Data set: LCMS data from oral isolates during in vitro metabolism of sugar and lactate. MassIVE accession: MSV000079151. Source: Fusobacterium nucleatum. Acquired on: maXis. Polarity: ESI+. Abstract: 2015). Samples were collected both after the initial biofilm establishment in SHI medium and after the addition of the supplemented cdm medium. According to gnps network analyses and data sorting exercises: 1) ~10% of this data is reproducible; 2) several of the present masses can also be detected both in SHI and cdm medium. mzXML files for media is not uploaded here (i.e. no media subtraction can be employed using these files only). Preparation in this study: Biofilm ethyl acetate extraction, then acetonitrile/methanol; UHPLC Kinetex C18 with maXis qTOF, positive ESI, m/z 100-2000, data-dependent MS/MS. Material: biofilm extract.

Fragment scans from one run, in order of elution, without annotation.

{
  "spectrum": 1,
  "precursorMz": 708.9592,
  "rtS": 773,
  "peakList": [[124.9984, 9], [184.0754, 17], [185.0761, 11], [186.0781, 5], [286.9723, 4], [337.1089, 5], [356.3506, 6], [678.0607, 5], [704.5719, 5], [705.4073, 4], [705.5706, 15], [705.8003, 4], [706.5925, 8], [708.9617, 100]]
}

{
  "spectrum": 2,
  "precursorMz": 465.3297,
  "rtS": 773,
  "peakList": [[163.0691, 6], [185.1296, 6], [311.2959, 8], [311.9345, 6], [341.2250, 5], [383.3421, 7], [403.3006, 6], [432.1811, 6], [436.3325, 6], [439.8483, 6], [447.3365, 9], [462.3639, 6], [463.3437, 6], [465.3336, 100]]
}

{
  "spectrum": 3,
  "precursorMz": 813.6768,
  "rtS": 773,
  "peakList": [[121.0975, 4], [124.9988, 8], [184.0723, 100], [185.0746, 19], [186.0759, 3], [270.9770, 4], [465.3363, 5], [725.5436, 4], [726.5272, 6], [727.5160, 4], [744.7300, 3], [810.5851, 7], [811.6642, 8], [813.6777, 17]]
}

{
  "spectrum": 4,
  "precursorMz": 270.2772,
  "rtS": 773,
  "peakList": [[117.0732, 9], [135.0015, 9], [145.1038, 9], [157.1014, 8], [159.1160, 10], [169.1014, 10], [171.1183, 8], [184.8860, 9], [187.1483, 10], [214.0397, 11], [216.0301, 9], [229.0987, 11], [256.0622, 8], [270.2780, 100]]
}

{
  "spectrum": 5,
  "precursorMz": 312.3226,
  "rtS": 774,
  "peakList": [[107.9676, 7], [151.1470, 3], [165.9715, 6], [167.9903, 5], [175.1299, 6], [243.9446, 6], [267.0435, 6], [267.2712, 5], [270.2803, 6], [276.1581, 7], [294.9759, 7], [297.1504, 5], [310.3078, 4], [312.3241, 100]]
}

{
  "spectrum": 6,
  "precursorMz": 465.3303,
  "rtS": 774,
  "peakList": [[135.0036, 13], [157.1712, 12], [172.1089, 11], [215.0511, 14], [260.9256, 13], [311.2928, 23], [404.3242, 12], [407.1584, 11], [422.3081, 13], [425.2907, 16], [431.7837, 15], [447.3306, 12], [463.3345, 17], [465.3301, 100]]
}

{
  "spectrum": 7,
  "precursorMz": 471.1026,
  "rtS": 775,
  "peakList": [[93.0761, 20], [116.0540, 49], [172.1202, 50], [200.9522, 24], [201.0430, 17], [226.9695, 17], [227.0804, 19], [236.0048, 17], [270.9858, 27], [431.1727, 100], [468.3632, 20], [468.4637, 38], [468.5514, 17], [469.2977, 16]]
}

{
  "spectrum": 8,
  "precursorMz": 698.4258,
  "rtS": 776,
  "peakList": [[131.0856, 16], [184.0768, 71], [253.0444, 12], [311.3015, 14], [387.2643, 11], [502.4984, 11], [664.4496, 100], [664.8264, 13], [664.9625, 81], [665.4517, 57], [665.9621, 14], [675.9462, 11], [695.6375, 17], [696.6615, 24]]
}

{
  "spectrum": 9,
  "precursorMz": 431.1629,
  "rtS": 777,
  "peakList": [[116.0574, 26], [158.9695, 7], [172.1219, 35], [173.1256, 9], [226.9615, 15], [227.0866, 100], [228.0868, 13], [229.0830, 15], [242.2110, 8], [245.0986, 17], [305.2071, 7], [318.1330, 8], [328.2692, 8], [358.3156, 9]]
}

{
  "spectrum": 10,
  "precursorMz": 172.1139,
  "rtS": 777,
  "peakList": [[106.9570, 71], [116.0681, 93], [116.9812, 100], [135.1065, 59]]
}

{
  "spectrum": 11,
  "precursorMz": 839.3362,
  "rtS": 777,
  "peakList": [[172.1222, 14], [173.1274, 4], [184.0799, 4], [227.0862, 27], [228.0921, 4], [229.0834, 2], [245.0994, 3], [431.1832, 100], [432.1853, 22], [433.1806, 22], [434.1791, 2]]
}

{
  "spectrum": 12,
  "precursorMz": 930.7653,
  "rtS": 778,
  "peakList": [[172.1203, 12], [227.0883, 12], [477.3593, 8], [522.5633, 7], [522.6163, 100], [523.3325, 8], [523.6215, 46], [524.6249, 10], [542.5151, 8], [551.9648, 7], [666.5028, 9], [725.5372, 9], [725.5853, 7], [793.5622, 7]]
}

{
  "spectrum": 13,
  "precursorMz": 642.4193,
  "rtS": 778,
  "peakList": [[116.0780, 49], [218.1195, 50], [255.2436, 72], [283.2709, 55], [344.1990, 47], [359.2251, 85], [362.9427, 47], [533.3654, 52], [565.9733, 54], [606.9590, 54], [615.7424, 48], [619.5762, 54], [639.4698, 90], [640.4576, 100]]
}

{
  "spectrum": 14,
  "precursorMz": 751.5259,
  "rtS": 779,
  "peakList": [[145.9686, 61], [178.1781, 69], [184.0776, 71], [270.9843, 68], [285.2506, 87], [313.2860, 65], [339.2954, 74], [399.2615, 57], [407.3575, 62], [469.2925, 100], [484.1315, 64], [556.7499, 63], [729.8082, 66], [749.6307, 58]]
}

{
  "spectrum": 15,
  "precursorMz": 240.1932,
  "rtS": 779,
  "peakList": [[95.0851, 61], [107.0860, 71], [123.1228, 74], [152.1130, 61], [175.0386, 70], [180.1841, 58], [181.1637, 100], [185.1144, 83], [191.1141, 71], [196.0986, 82], [198.2253, 48], [222.1828, 57], [224.1361, 52]]
}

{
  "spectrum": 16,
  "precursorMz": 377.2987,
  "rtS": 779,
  "peakList": [[96.0911, 90], [121.0688, 81], [128.9633, 100], [149.0260, 79], [198.0180, 68], [262.2610, 69], [293.8797, 69], [302.3570, 82], [311.0250, 87], [317.2857, 76], [318.2918, 82], [361.3255, 78], [375.2081, 81], [375.2621, 69]]
}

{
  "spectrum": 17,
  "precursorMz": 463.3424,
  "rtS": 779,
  "peakList": [[196.9357, 16], [222.1027, 17], [242.2898, 16], [265.2606, 17], [417.2217, 15], [420.3252, 19], [421.3255, 15], [423.3282, 31], [424.3406, 32], [445.3065, 15], [460.3414, 15], [460.4304, 19], [461.3036, 30], [461.3534, 100]]
}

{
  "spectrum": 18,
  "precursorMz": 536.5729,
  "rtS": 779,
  "peakList": [[133.0866, 46], [136.0139, 49], [137.1000, 44], [208.0765, 45], [281.3044, 52], [284.3043, 67], [285.3108, 100], [372.2724, 44], [466.2481, 49], [475.2513, 49], [493.3372, 49], [516.4266, 56], [534.3633, 55], [535.0076, 46]]
}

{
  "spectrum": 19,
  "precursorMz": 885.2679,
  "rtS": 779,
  "peakList": [[116.0563, 7], [128.1460, 4], [172.1214, 23], [174.1150, 5], [286.0486, 3], [288.0407, 4], [471.1200, 30], [472.1225, 14], [473.1186, 100], [474.1220, 36], [475.1146, 37], [475.3346, 4], [476.1184, 8], [477.3462, 11]]
}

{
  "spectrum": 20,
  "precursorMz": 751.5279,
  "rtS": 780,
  "peakList": [[109.0305, 40], [129.0577, 45], [265.1026, 41], [265.2743, 41], [283.2313, 44], [471.1198, 45], [475.3300, 52], [495.2927, 79], [496.2905, 62], [497.3204, 100], [524.3333, 43], [725.5703, 43], [748.6282, 51], [749.5804, 57]]
}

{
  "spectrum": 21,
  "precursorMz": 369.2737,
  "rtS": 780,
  "peakList": [[135.0009, 10], [137.1367, 13], [181.1594, 11], [216.9260, 11], [267.9911, 11], [271.2427, 10], [280.3015, 11], [326.3443, 11], [332.1910, 11], [350.2812, 10], [367.1503, 12], [367.2358, 14], [367.3209, 67], [369.2771, 100]]
}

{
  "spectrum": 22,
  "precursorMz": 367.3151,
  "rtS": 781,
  "peakList": [[107.9635, 2], [109.0997, 2], [145.0992, 3], [185.8832, 2], [324.1971, 2], [327.2214, 2], [349.2902, 2], [364.8094, 2], [365.1355, 6], [365.1913, 2], [365.2429, 2], [365.3048, 2], [365.6921, 3], [367.3178, 100]]
}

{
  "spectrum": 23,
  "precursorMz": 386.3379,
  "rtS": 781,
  "peakList": [[105.0705, 28], [111.1192, 6], [115.0727, 6], [121.0975, 6], [122.1013, 7], [149.1304, 5], [249.9211, 6], [260.1933, 6], [295.2632, 6], [316.2659, 5], [317.8926, 4], [331.3421, 6], [384.3623, 6], [386.3399, 100]]
}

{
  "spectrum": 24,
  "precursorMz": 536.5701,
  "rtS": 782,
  "peakList": [[150.1227, 26], [172.1142, 20], [256.2628, 16], [281.2950, 19], [284.2976, 41], [285.2995, 31], [355.2781, 16], [478.4118, 17], [493.3219, 20], [495.3434, 26], [500.3401, 17], [511.3513, 17], [521.5093, 17], [536.5757, 100]]
}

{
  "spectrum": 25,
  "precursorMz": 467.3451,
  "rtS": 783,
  "peakList": [[145.1016, 5], [159.9657, 5], [172.1137, 9], [177.9914, 5], [270.9804, 6], [271.3180, 5], [278.0732, 6], [293.2014, 5], [329.2407, 12], [330.2418, 5], [425.2898, 6], [464.3454, 10], [465.3376, 22], [467.3469, 100]]
}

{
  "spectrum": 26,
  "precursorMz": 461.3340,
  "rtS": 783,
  "peakList": [[161.0524, 8], [167.9904, 7], [211.1814, 6], [252.1853, 9], [302.2221, 6], [321.8186, 6], [361.2791, 6], [403.3087, 6], [419.2926, 7], [420.2823, 6], [427.3211, 7], [443.3322, 6], [459.3213, 64], [461.3386, 100]]
}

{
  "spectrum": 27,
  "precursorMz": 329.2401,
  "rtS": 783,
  "peakList": [[135.1125, 12], [149.0940, 10], [152.1545, 11], [250.0596, 11], [268.2689, 10], [279.0664, 12], [285.2745, 22], [286.2814, 11], [287.2882, 16], [325.8621, 10], [327.1459, 11], [327.2294, 10], [327.3008, 10], [329.2425, 100]]
}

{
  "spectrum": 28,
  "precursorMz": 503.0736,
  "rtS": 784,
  "peakList": [[116.0520, 23], [118.0494, 3], [172.1151, 100], [173.1173, 15], [439.1295, 3], [441.1217, 3], [459.3319, 3], [460.3286, 4], [461.3405, 5], [463.3184, 2], [500.4157, 2], [501.3403, 2], [501.3799, 2], [503.0767, 13]]
}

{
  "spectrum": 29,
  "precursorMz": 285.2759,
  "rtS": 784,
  "peakList": [[101.0589, 11], [103.0720, 13], [111.0772, 21], [125.0941, 12], [135.0823, 12], [157.1189, 16], [173.1515, 12], [177.1665, 13], [187.1689, 16], [216.2056, 15], [245.0367, 12], [283.1338, 13], [283.2775, 11], [285.2791, 100]]
}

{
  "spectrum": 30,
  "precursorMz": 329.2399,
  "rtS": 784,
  "peakList": [[151.1436, 12], [161.0549, 12], [261.1316, 14], [268.2679, 19], [285.2746, 14], [286.2816, 26], [289.1532, 11], [304.2892, 16], [319.0825, 14], [327.2261, 36], [327.2655, 11], [327.2934, 15], [327.3440, 12], [329.2415, 100]]
}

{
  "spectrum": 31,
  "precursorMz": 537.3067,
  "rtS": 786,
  "peakList": [[116.0547, 9], [128.9588, 9], [258.2834, 9], [282.2845, 8], [284.2978, 10], [383.9149, 10], [493.3191, 11], [495.3434, 14], [497.3395, 10], [533.8566, 10], [534.8509, 12], [534.9935, 8], [535.3816, 10], [537.3085, 100]]
}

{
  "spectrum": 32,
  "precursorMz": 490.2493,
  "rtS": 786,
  "peakList": [[99.0819, 7], [136.0091, 7], [150.1261, 9], [158.9641, 6], [226.9638, 12], [361.1065, 15], [374.8982, 7], [446.3583, 7], [447.3238, 7], [448.3188, 8], [487.1242, 7], [488.1194, 7], [488.4178, 12], [490.2514, 100]]
}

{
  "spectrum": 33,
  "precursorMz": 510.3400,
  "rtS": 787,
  "peakList": [[139.1467, 3], [172.1196, 3], [310.9653, 2], [329.2011, 3], [354.8845, 2], [465.3775, 3], [499.3616, 4], [506.3863, 2], [507.2555, 3], [507.3587, 4], [507.4602, 4], [508.3897, 3], [508.5807, 33], [510.3435, 100]]
}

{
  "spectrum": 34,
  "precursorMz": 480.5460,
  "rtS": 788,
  "peakList": [[162.0947, 3], [184.8833, 4], [218.1062, 3], [242.2940, 3], [263.0811, 3], [312.0437, 3], [325.2051, 3], [328.2340, 3], [437.3269, 4], [439.1341, 3], [460.3465, 3], [478.3354, 16], [478.4367, 11], [480.5495, 100]]
}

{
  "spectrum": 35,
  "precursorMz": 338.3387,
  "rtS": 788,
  "peakList": [[136.0139, 9], [150.1311, 10], [223.1645, 10], [235.2150, 9], [256.2619, 42], [257.2697, 19], [257.9287, 7], [257.9767, 6], [278.2625, 9], [298.3076, 29], [299.3109, 9], [323.3236, 12], [336.3225, 8], [338.3410, 100]]
}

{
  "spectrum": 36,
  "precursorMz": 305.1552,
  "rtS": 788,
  "peakList": [[153.1307, 11], [165.9486, 9], [174.1149, 7], [215.1419, 6], [216.9028, 5], [276.1848, 7], [287.0657, 7], [303.1488, 8], [305.1555, 100]]
}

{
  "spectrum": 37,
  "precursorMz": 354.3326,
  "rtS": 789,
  "peakList": [[98.0605, 7], [124.9966, 7], [134.9993, 7], [184.0727, 22], [184.8890, 8], [226.9532, 8], [228.1842, 6], [250.2551, 7], [264.2677, 24], [313.2968, 10], [331.3088, 14], [352.3569, 28], [352.6762, 7], [354.3371, 100]]
}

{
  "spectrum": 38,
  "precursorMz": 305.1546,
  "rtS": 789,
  "peakList": [[184.8836, 5], [207.0947, 10], [232.1819, 4], [247.0540, 6], [263.1233, 5], [303.1469, 12], [305.1556, 100]]
}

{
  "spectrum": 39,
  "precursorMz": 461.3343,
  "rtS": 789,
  "peakList": [[107.9657, 9], [135.0060, 7], [150.1288, 12], [151.1522, 13], [158.9706, 9], [221.1059, 7], [326.8944, 8], [421.3152, 10], [423.3320, 8], [438.1060, 9], [458.3301, 9], [459.3232, 49], [459.3866, 7], [461.3395, 100]]
}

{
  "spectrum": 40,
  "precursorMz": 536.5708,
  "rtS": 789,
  "peakList": [[134.9993, 9], [180.1809, 11], [283.2917, 10], [284.2940, 19], [285.2994, 14], [359.0285, 9], [452.3329, 9], [493.3284, 11], [494.3247, 9], [494.3668, 9], [531.7542, 9], [533.3638, 19], [533.8674, 10], [536.5749, 100]]
}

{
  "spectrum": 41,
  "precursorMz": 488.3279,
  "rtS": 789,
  "peakList": [[109.0957, 3], [116.0527, 4], [155.0826, 4], [158.9621, 4], [159.1312, 3], [187.1283, 3], [193.1464, 3], [445.3145, 3], [447.3195, 8], [449.3344, 4], [485.1222, 4], [485.8545, 3], [486.3998, 4], [488.3311, 100]]
}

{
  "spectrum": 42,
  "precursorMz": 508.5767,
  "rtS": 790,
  "peakList": [[135.0010, 8], [158.9680, 7], [228.9603, 8], [255.2604, 7], [407.3558, 7], [440.3413, 9], [440.9637, 7], [453.8153, 9], [467.3202, 8], [492.5582, 8], [505.3926, 10], [505.5598, 9], [506.5435, 7], [508.5804, 100]]
}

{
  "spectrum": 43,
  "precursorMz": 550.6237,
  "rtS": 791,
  "peakList": [[110.1082, 8], [135.0755, 6], [150.1262, 6], [192.1437, 8], [268.0954, 7], [280.8848, 7], [334.3521, 7], [483.3394, 7], [488.3315, 6], [509.3126, 7], [532.3827, 7], [537.4044, 7], [547.3835, 6], [550.6255, 100]]
}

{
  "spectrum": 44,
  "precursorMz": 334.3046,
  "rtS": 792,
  "peakList": [[150.1256, 12], [151.1275, 6], [249.1602, 5], [268.9626, 10], [332.2954, 6], [334.3057, 100]]
}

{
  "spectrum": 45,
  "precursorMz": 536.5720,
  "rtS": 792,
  "peakList": [[210.2221, 7], [270.9704, 7], [284.2924, 28], [285.2203, 8], [285.3053, 10], [407.1907, 7], [477.2935, 7], [493.3180, 7], [495.3389, 11], [513.1304, 7], [533.5583, 8], [534.5172, 8], [534.8693, 10], [536.5750, 100]]
}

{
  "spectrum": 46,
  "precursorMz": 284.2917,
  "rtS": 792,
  "peakList": [[124.0921, 7], [125.1341, 6], [135.0800, 11], [211.2044, 7], [216.9114, 8], [222.1068, 12], [241.1272, 7], [245.0899, 8], [245.1896, 8], [282.2756, 12], [284.2951, 100]]
}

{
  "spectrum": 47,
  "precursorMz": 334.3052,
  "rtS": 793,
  "peakList": [[96.0428, 5], [106.9628, 8], [150.1279, 32], [151.1276, 7], [191.0303, 9], [197.9718, 7], [240.2657, 5], [243.1370, 7], [321.3151, 7], [334.3074, 100]]
}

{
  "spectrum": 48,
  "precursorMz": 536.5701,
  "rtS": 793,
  "peakList": [[148.0822, 10], [158.1533, 12], [204.0856, 11], [216.1470, 9], [241.2631, 9], [264.2676, 15], [285.2917, 9], [363.1309, 9], [373.2891, 10], [404.9206, 8], [493.3330, 13], [519.3024, 11], [533.4432, 9], [536.5728, 100]]
}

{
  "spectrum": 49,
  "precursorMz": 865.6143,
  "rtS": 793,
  "peakList": [[107.0946, 5], [150.1284, 6], [184.0749, 4], [217.1127, 4], [244.9776, 5], [251.2378, 4], [259.2085, 4], [551.4739, 4], [725.5510, 8], [794.7826, 4], [860.2245, 4], [862.5508, 9], [863.5392, 5], [865.6182, 100]]
}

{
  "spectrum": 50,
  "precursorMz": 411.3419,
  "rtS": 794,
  "peakList": [[100.9508, 15], [116.0568, 12], [170.9542, 17], [190.9836, 13], [201.1657, 16], [214.2587, 19], [216.9201, 15], [238.9872, 14], [343.9285, 14], [369.1861, 11], [391.2888, 14], [395.3305, 14], [409.3159, 22], [411.3444, 100]]
}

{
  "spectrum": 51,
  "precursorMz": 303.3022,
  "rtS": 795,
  "peakList": [[93.0684, 43], [135.1170, 40], [168.1064, 37], [191.1239, 40], [194.1930, 30], [225.1724, 43], [248.1121, 35], [285.1399, 36], [299.1471, 23], [301.1745, 83], [303.3047, 100]]
}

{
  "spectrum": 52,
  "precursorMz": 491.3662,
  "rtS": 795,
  "peakList": [[167.9896, 58], [200.9542, 33], [218.9210, 33], [242.1946, 31], [242.2859, 32], [249.0565, 32], [270.3221, 35], [424.2162, 28], [432.3258, 32], [447.3270, 58], [448.3368, 29], [478.2767, 34], [489.4373, 37], [491.3644, 100]]
}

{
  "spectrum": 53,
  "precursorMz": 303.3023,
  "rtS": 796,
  "peakList": [[107.0864, 78], [147.0814, 97], [149.1377, 95], [155.0924, 73], [218.8828, 45], [281.0348, 88], [301.1332, 77], [301.2127, 100]]
}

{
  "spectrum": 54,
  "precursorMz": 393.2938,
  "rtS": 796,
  "peakList": [[113.1360, 6], [120.0900, 4], [149.0237, 71], [150.0253, 11], [151.0346, 4], [167.0294, 8], [169.0368, 4], [203.0049, 5], [269.1587, 5], [279.1629, 5], [340.3470, 3], [353.1694, 4], [391.2931, 9], [393.2962, 100]]
}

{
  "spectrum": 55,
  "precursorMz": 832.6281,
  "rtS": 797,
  "peakList": [[184.0737, 6], [266.2754, 5], [295.3077, 4], [435.3022, 4], [475.3756, 5], [493.3265, 4], [494.5638, 5], [495.2984, 100], [496.3055, 26], [497.2951, 12], [497.3011, 5], [497.3513, 6], [652.5977, 9], [653.6012, 4]]
}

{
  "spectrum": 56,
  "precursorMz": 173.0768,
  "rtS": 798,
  "peakList": [[105.0653, 6], [106.0611, 9], [135.1083, 11], [144.0797, 8], [145.8481, 5], [156.0754, 7], [158.0833, 10], [160.1029, 5], [173.0786, 100]]
}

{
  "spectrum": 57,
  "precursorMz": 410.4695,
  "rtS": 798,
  "peakList": [[109.0981, 4], [124.0212, 4], [173.0921, 4], [184.8806, 5], [185.1351, 4], [206.1004, 9], [214.2494, 7], [236.0578, 10], [301.1461, 4], [307.9019, 5], [371.2772, 6], [393.3798, 4], [408.3764, 6], [410.4730, 100]]
}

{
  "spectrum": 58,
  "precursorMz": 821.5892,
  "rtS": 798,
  "peakList": [[184.0719, 30], [233.1044, 18], [393.2986, 25], [412.9052, 16], [482.3799, 22], [483.2887, 16], [495.3064, 15], [498.3078, 16], [526.2787, 15], [730.7727, 16], [751.5303, 43], [752.5349, 23], [818.6789, 17], [821.5895, 100]]
}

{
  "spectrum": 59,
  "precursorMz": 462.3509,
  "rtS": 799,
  "peakList": [[166.0792, 3], [243.9384, 4], [319.2575, 3], [358.3030, 11], [359.3055, 3], [360.3181, 3], [415.2907, 3], [417.3328, 3], [420.4126, 3], [459.3235, 7], [459.4730, 3], [460.3355, 8], [460.3768, 8], [462.3523, 100]]
}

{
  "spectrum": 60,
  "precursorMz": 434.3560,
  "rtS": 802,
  "peakList": [[107.0844, 6], [173.0922, 6], [177.0503, 5], [195.0700, 11], [227.9612, 5], [272.0133, 5], [291.1670, 6], [347.3217, 6], [360.3264, 6], [419.3431, 6], [432.1646, 5], [432.3382, 5], [432.3447, 5], [434.3592, 100]]
}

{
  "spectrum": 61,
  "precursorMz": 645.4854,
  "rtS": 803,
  "peakList": [[135.1055, 4], [150.1281, 9], [173.0779, 5], [264.2624, 3], [334.3081, 6], [342.2003, 4], [359.2251, 5], [360.2210, 4], [361.2392, 4], [395.1176, 4], [642.4226, 7], [643.4356, 7], [643.4778, 5], [645.4905, 100]]
}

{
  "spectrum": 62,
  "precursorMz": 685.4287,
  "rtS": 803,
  "peakList": [[125.0519, 6], [129.9871, 8], [150.1258, 15], [164.0071, 6], [184.0726, 7], [200.9573, 7], [392.9487, 7], [412.8776, 7], [555.3047, 7], [616.5671, 11], [640.1332, 6], [683.4019, 7], [683.4540, 13], [685.4380, 100]]
}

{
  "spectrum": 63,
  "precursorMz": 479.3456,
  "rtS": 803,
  "peakList": [[147.1177, 7], [158.9580, 6], [173.0812, 7], [216.9198, 6], [243.2864, 6], [258.8567, 6], [338.3419, 6], [413.3873, 6], [433.0260, 6], [440.2120, 7], [449.3072, 6], [477.3316, 72], [477.4046, 15], [479.3481, 100]]
}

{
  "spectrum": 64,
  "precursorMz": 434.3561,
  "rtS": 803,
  "peakList": [[122.0940, 11], [158.9631, 10], [163.1125, 10], [177.0449, 13], [195.0651, 10], [265.2650, 11], [268.1933, 12], [281.9132, 10], [302.8039, 11], [391.3132, 15], [417.3298, 10], [419.3203, 10], [432.3669, 10], [434.3612, 100]]
}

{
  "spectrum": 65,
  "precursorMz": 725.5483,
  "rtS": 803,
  "peakList": [[146.9881, 6], [150.1247, 14], [185.0811, 5], [204.0839, 8], [507.3256, 6], [524.8239, 7], [542.4888, 10], [666.4775, 8], [685.4312, 100], [686.4387, 30], [687.4460, 5], [722.4634, 13], [723.4628, 19], [723.6584, 6]]
}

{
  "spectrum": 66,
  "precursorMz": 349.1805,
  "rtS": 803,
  "peakList": [[128.9861, 8], [138.9050, 10], [150.1238, 10], [167.0838, 5], [195.1151, 9], [236.9245, 11], [247.2323, 8], [273.1801, 10], [280.8849, 10], [310.1028, 11], [323.1627, 12], [347.3220, 12], [349.1855, 100]]
}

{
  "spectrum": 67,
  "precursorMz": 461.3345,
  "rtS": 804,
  "peakList": [[135.0054, 4], [182.0128, 4], [200.9448, 5], [265.9589, 4], [267.1774, 5], [270.9774, 5], [351.2350, 6], [394.2202, 4], [421.3443, 4], [423.3163, 4], [458.3166, 4], [458.4785, 5], [459.3235, 20], [461.3394, 100]]
}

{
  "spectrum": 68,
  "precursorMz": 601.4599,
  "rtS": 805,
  "peakList": [[135.0027, 3], [150.1258, 6], [151.0715, 4], [173.0861, 3], [197.0018, 3], [200.9526, 6], [226.9456, 4], [288.1595, 4], [395.2879, 4], [396.9000, 3], [511.3749, 4], [558.5602, 6], [599.4781, 12], [601.4637, 100]]
}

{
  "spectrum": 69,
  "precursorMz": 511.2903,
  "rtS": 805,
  "peakList": [[101.0551, 9], [145.1018, 8], [241.0844, 8], [257.3125, 10], [305.1844, 8], [352.3138, 8], [473.3022, 8], [508.3287, 8], [508.5813, 100], [509.2525, 11], [509.3198, 9], [509.3794, 10], [509.5822, 43], [511.2970, 31]]
}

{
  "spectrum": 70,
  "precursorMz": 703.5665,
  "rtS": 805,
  "peakList": [[158.9613, 18], [184.0736, 100], [185.0744, 12], [216.9173, 8], [226.9522, 13], [233.1503, 8], [383.1440, 8], [430.9167, 11], [498.9262, 11], [522.5741, 8], [563.5504, 10], [664.5980, 8], [700.5967, 11], [701.4384, 8]]
}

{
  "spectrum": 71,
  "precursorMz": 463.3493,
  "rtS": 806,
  "peakList": [[121.9906, 7], [123.0789, 9], [130.0687, 7], [135.0068, 7], [177.1613, 7], [200.9530, 12], [254.1900, 8], [287.9566, 8], [291.0686, 8], [405.3698, 9], [460.3718, 7], [461.3361, 44], [461.3880, 7], [463.3530, 100]]
}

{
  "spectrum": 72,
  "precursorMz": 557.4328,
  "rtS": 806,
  "peakList": [[105.0307, 3], [150.1264, 4], [158.9604, 3], [172.1144, 3], [226.9551, 3], [270.9770, 4], [274.1479, 3], [290.2747, 2], [352.8928, 3], [477.3331, 2], [499.1971, 3], [505.4552, 3], [521.1006, 3], [557.4400, 100]]
}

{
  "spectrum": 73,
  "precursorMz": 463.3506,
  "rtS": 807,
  "peakList": [[124.0722, 5], [183.1204, 6], [226.9568, 5], [243.9384, 6], [257.0120, 5], [260.9385, 5], [270.9769, 7], [326.9026, 5], [442.8082, 5], [451.8112, 5], [460.3795, 28], [461.3401, 52], [461.3714, 17], [463.3531, 100]]
}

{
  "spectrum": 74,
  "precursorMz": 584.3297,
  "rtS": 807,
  "peakList": [[137.0789, 10], [150.1237, 12], [172.1168, 9], [226.9454, 10], [242.8486, 10], [244.9808, 11], [268.0723, 9], [327.1853, 10], [447.9053, 10], [448.9395, 11], [455.1746, 19], [536.5742, 12], [582.4003, 100], [584.3356, 64]]
}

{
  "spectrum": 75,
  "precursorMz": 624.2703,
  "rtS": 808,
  "peakList": [[226.9499, 9], [269.9383, 8], [331.9508, 8], [351.9608, 8], [373.9624, 8], [391.9872, 9], [393.9684, 10], [413.9700, 9], [455.9851, 8], [477.9938, 14], [540.0071, 17], [541.0147, 8], [558.0234, 11], [622.0272, 100]]
}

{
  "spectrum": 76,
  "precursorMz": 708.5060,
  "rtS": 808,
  "peakList": [[120.9689, 13], [173.0764, 20], [184.0723, 22], [439.2034, 32], [440.1949, 20], [495.2637, 100], [496.2685, 48], [497.2704, 26], [551.3258, 52], [552.3505, 21], [663.4518, 69], [664.4607, 40], [665.4564, 15], [708.5091, 66]]
}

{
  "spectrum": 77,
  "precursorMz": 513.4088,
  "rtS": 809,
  "peakList": [[135.0082, 4], [179.9854, 4], [274.2792, 4], [306.8895, 4], [317.1651, 4], [421.3349, 4], [465.3122, 4], [475.3138, 10], [510.5467, 4], [510.5904, 4], [511.3306, 4], [511.3852, 4], [511.5728, 4], [513.4116, 100]]
}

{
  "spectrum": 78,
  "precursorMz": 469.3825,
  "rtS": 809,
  "peakList": [[197.9745, 2], [200.9568, 3], [242.2813, 3], [265.9679, 2], [271.2498, 2], [273.1662, 2], [343.1979, 3], [429.2666, 2], [466.4283, 3], [466.5352, 14], [466.8160, 2], [467.1170, 3], [467.5370, 16], [469.3849, 100]]
}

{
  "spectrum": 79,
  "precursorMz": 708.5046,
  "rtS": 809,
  "peakList": [[184.0729, 13], [226.9484, 12], [383.1374, 13], [439.2059, 20], [495.2624, 100], [496.2648, 37], [498.2655, 12], [551.3265, 51], [552.3247, 13], [607.3857, 11], [663.4507, 61], [664.4535, 42], [665.4455, 13], [708.5090, 98]]
}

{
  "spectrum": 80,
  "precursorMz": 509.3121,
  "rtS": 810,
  "peakList": [[107.0863, 4], [152.1322, 4], [184.8913, 3], [256.2670, 6], [256.2914, 3], [258.3058, 6], [283.1873, 4], [382.3372, 4], [469.3094, 4], [506.4684, 6], [507.3300, 5], [507.3790, 9], [507.4711, 8], [509.3125, 100]]
}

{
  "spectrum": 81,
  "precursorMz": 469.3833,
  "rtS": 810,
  "peakList": [[135.0013, 7], [151.1372, 3], [202.1012, 7], [212.2323, 4], [240.2657, 6], [242.2765, 4], [341.2285, 3], [387.3816, 4], [427.3098, 5], [429.3077, 4], [466.5338, 22], [467.3579, 7], [467.5362, 24], [469.3852, 100]]
}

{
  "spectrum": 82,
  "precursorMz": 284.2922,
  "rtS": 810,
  "peakList": [[107.0884, 5], [109.0996, 4], [170.1874, 5], [214.0978, 5], [216.9189, 5], [217.1078, 4], [217.1283, 4], [226.9498, 4], [242.0769, 4], [266.2876, 5], [267.2842, 4], [282.2202, 4], [284.2943, 100]]
}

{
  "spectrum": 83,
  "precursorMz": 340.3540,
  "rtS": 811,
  "peakList": [[135.0064, 4], [135.1147, 3], [142.1251, 4], [150.1261, 3], [184.0697, 3], [265.2579, 4], [271.3178, 4], [271.9772, 3], [282.2705, 3], [304.3119, 4], [321.3121, 3], [338.2793, 3], [338.3397, 12], [340.3573, 100]]
}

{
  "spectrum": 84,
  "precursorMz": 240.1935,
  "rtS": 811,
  "peakList": [[79.9017, 6], [106.9505, 7], [111.0814, 7], [123.1142, 7], [125.0896, 6], [125.1319, 6], [140.1108, 7], [152.1102, 7], [153.1109, 8], [170.0629, 7], [171.1053, 9], [181.1591, 21], [199.1161, 9], [240.1952, 100]]
}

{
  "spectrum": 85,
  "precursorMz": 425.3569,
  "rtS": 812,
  "peakList": [[95.0837, 14], [162.0490, 13], [172.1195, 12], [252.8779, 11], [287.1869, 11], [288.0641, 11], [297.2534, 11], [312.2017, 12], [354.1760, 14], [385.1991, 12], [408.2115, 11], [423.3460, 15], [423.3561, 12], [425.3580, 100]]
}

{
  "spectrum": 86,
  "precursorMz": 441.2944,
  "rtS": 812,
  "peakList": [[107.9676, 9], [135.1101, 10], [154.1346, 12], [201.1320, 11], [203.1750, 10], [205.1856, 10], [385.2616, 9], [389.6931, 11], [403.3525, 9], [404.2043, 9], [421.3494, 15], [423.3695, 9], [439.3593, 15], [441.2957, 100]]
}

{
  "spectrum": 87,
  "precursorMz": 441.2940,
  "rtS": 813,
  "peakList": [[135.0002, 6], [145.1016, 6], [187.1389, 6], [345.6582, 6], [351.6635, 6], [354.3456, 6], [361.1882, 12], [380.7047, 9], [389.7048, 6], [410.3696, 7], [423.3690, 10], [438.4969, 6], [439.3639, 12], [441.2968, 100]]
}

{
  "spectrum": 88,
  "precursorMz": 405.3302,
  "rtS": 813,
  "peakList": [[130.9941, 12], [135.0016, 19], [135.0823, 12], [159.1134, 11], [184.0701, 12], [186.0759, 11], [201.1630, 11], [211.1437, 11], [213.1642, 13], [269.9885, 14], [270.9843, 22], [363.2942, 14], [398.3399, 20], [405.3315, 100]]
}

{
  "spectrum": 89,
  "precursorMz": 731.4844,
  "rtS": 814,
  "peakList": [[150.1254, 4], [551.3140, 5], [675.9476, 4], [685.4305, 9], [686.4358, 100], [687.4390, 65], [688.4430, 17], [690.4535, 5], [727.6302, 5], [727.9753, 5], [728.4662, 6], [728.9999, 5], [729.5882, 6], [731.4839, 5]]
}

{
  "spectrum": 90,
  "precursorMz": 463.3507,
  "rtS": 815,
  "peakList": [[139.1113, 2], [175.0377, 3], [227.0997, 2], [242.2846, 3], [270.3122, 2], [270.9802, 2], [273.1895, 2], [281.1814, 2], [282.2737, 2], [296.2865, 3], [326.9477, 2], [351.1858, 2], [461.3368, 17], [463.3547, 100]]
}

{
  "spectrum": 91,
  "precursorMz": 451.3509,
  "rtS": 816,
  "peakList": [[197.1327, 4], [216.9260, 5], [243.9381, 7], [270.0146, 6], [318.8938, 3], [381.3110, 8], [407.8414, 4], [409.3017, 4], [412.1129, 5], [429.2771, 5], [448.3830, 5], [449.2010, 4], [449.3462, 14], [451.3533, 100]]
}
